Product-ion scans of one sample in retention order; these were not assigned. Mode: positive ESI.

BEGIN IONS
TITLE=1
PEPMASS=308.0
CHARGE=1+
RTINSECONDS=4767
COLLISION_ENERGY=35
266.7 24
279.9 100
280.9 44
290.9 38
END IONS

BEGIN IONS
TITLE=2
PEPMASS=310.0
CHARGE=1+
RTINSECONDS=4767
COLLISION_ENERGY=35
224.9 20
268.2 68
268.8 9
283.9 45
291.8 100
292.9 11
299.8 48
301.1 9
END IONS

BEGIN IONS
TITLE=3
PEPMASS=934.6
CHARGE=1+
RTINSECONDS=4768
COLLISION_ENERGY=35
312.8 32
336.9 13
574.5 2
575.1 13
591.1 2
591.7 7
592.5 100
736.9 8
752.2 4
753.2 9
753.9 12
754.6 24
916.2 3
END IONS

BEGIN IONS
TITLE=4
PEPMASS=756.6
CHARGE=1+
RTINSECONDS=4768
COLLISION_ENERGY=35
503.1 56
738.1 100
END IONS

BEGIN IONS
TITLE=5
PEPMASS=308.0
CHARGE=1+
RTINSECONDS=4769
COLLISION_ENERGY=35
262.9 31
279.8 76
290.0 100
291.0 25
299.3 31
END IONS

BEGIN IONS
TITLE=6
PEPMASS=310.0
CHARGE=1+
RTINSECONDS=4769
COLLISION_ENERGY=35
269.0 46
274.0 25
289.2 100
END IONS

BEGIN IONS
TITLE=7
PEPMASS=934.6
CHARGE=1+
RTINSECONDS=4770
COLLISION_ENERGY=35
312.8 24
336.9 18
575.1 12
591.5 14
592.6 100
737.0 9
752.5 6
753.4 8
754.3 41
END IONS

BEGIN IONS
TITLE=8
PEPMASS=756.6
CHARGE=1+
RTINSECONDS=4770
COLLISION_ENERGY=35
738.2 100
END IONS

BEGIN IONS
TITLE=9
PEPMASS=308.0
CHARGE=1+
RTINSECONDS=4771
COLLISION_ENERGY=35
169.8 16
180.9 11
265.2 81
265.9 52
279.7 41
291.7 100
END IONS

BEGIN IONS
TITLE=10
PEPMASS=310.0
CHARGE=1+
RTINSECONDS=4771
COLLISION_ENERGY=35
209.2 16
263.8 24
265.8 21
268.1 100
268.8 21
281.7 16
288.9 23
292.1 10
300.9 46
END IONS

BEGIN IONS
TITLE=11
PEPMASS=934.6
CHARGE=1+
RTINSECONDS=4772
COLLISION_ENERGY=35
312.8 26
336.9 18
575.1 15
591.6 16
592.6 100
737.0 10
752.2 4
753.0 8
753.8 19
754.6 21
915.9 4
END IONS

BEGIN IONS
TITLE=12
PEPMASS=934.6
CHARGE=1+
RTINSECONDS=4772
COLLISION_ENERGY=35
312.8 24
313.9 12
336.8 11
337.8 12
574.9 5
576.1 16
591.1 7
592.5 57
593.7 100
737.8 9
753.3 5
754.4 25
755.3 45
889.0 3
914.8 3
915.7 2
916.8 5
925.4 2
END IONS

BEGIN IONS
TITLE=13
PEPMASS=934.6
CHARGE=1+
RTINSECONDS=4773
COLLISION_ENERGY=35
312.8 31
336.9 15
574.9 14
591.4 9
592.6 100
737.0 10
751.9 2
752.7 2
753.7 24
754.5 23
914.9 2
916.0 4
END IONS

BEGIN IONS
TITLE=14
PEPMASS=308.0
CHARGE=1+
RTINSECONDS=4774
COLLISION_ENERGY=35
263.9 44
280.9 39
289.9 100
END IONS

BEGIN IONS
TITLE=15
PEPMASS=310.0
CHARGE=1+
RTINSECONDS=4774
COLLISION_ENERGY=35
251.9 54
267.9 20
283.3 32
288.8 79
289.8 100
292.3 78
END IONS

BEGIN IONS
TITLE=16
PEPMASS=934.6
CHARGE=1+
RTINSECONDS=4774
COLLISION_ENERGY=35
312.9 45
313.9 20
331.8 3
336.9 20
337.9 16
575.0 5
576.1 21
590.9 5
592.3 45
593.0 56
593.8 100
738.0 12
752.1 6
753.3 14
754.5 40
755.4 67
900.0 2
915.6 4
916.5 10
935.0 4
END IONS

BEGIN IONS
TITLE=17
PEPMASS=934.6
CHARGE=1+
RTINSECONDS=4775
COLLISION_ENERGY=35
312.9 27
336.9 15
575.1 11
591.4 8
592.5 100
736.9 9
752.6 5
753.6 16
754.5 21
913.9 2
915.0 3
916.0 2
END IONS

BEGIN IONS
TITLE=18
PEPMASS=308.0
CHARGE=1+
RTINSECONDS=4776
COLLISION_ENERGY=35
287.2 100
289.8 37
END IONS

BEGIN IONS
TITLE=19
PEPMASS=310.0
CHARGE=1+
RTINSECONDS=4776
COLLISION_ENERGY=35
221.9 77
268.8 61
282.8 27
288.7 66
291.8 100
END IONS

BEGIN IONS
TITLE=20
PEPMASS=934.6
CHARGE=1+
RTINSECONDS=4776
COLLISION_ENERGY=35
313.0 22
313.8 11
336.8 14
337.9 14
480.9 2
499.2 2
574.8 5
575.9 18
592.6 82
593.7 100
737.8 10
738.4 2
752.4 5
753.8 16
754.6 3
755.4 47
916.6 10
917.9 4
END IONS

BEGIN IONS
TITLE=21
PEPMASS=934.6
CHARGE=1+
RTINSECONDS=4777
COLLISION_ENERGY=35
312.8 26
336.8 18
575.1 13
591.7 10
592.6 100
736.9 10
751.7 4
753.1 8
754.0 25
754.8 13
915.4 4
916.5 3
END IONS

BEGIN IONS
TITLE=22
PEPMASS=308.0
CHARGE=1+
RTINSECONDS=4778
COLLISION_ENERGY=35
218.8 14
265.7 100
287.0 36
289.9 73
291.2 38
300.9 15
END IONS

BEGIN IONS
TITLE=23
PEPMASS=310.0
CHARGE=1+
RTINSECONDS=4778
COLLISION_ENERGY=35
245.8 36
281.7 100
286.7 31
305.1 45
END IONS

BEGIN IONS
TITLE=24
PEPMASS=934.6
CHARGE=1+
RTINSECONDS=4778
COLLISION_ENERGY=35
312.8 17
313.8 10
336.8 7
337.9 7
575.2 5
576.1 12
592.1 19
593.4 100
738.0 13
753.2 6
753.9 7
754.8 32
755.6 19
915.0 2
916.5 6
917.4 3
END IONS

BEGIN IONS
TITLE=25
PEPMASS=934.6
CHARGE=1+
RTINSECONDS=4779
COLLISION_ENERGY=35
312.8 26
336.9 13
575.1 14
591.2 4
592.6 100
736.9 9
752.4 3
753.3 12
754.3 29
915.4 4
END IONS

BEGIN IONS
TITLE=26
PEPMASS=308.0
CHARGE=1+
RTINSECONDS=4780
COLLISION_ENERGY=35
219.2 100
289.8 23
END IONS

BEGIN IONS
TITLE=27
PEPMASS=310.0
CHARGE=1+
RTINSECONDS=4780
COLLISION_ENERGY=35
274.1 23
282.3 43
288.8 100
292.0 6
293.1 7
END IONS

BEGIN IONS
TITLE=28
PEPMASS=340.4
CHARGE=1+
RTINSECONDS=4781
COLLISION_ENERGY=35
340.0 100
END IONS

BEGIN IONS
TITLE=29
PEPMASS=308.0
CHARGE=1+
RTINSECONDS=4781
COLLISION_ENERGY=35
266.9 29
279.8 100
287.3 54
290.7 45
298.9 73
END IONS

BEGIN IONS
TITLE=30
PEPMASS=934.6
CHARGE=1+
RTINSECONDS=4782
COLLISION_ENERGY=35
312.9 30
336.9 15
575.1 14
591.0 6
591.8 10
592.6 100
737.1 10
751.8 4
753.0 8
753.8 19
754.5 20
915.1 3
END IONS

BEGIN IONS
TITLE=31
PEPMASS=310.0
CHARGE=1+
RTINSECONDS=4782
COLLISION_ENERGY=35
264.9 14
268.8 100
288.7 31
291.9 100
297.8 97
END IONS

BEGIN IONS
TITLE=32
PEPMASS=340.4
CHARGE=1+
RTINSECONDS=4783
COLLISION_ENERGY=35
339.9 100
END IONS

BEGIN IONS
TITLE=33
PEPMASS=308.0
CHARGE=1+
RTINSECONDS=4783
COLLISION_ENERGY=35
272.8 8
279.8 66
289.8 100
291.0 18
END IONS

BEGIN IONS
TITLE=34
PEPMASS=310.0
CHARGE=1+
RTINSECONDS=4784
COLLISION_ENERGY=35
251.9 52
283.8 100
291.7 96
292.9 54
END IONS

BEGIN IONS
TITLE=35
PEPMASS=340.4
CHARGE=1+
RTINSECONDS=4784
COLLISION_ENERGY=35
340.0 100
END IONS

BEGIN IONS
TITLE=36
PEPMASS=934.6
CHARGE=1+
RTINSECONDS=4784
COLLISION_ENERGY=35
312.8 38
330.7 3
336.8 29
575.1 17
591.1 4
592.0 36
592.7 100
737.0 12
751.2 3
752.6 10
754.3 55
914.2 3
915.0 3
916.2 4
END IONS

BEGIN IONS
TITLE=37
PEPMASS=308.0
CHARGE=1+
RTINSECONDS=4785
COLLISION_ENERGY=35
249.9 42
265.2 19
282.0 25
289.9 56
290.8 100
305.8 16
END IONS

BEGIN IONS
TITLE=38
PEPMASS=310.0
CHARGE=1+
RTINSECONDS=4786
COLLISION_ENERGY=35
235.8 100
249.7 37
281.8 58
282.7 50
288.8 37
290.0 73
291.8 9
END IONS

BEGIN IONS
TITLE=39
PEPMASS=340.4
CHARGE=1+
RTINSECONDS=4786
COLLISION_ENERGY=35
340.0 100
END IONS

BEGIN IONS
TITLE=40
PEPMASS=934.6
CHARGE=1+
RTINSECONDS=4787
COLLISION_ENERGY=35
312.8 26
336.8 18
575.1 11
591.6 10
592.6 100
736.9 8
752.3 5
753.4 15
754.3 29
914.8 3
915.7 3
END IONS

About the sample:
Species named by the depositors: Solanum lycopersicum
MS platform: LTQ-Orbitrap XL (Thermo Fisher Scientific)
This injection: dev stage: stage 4 fruit; cultivar: Micro-Tom; ecotype: Micro-Tom; tissue: fruit; organism: Solanum lycopersicum
Data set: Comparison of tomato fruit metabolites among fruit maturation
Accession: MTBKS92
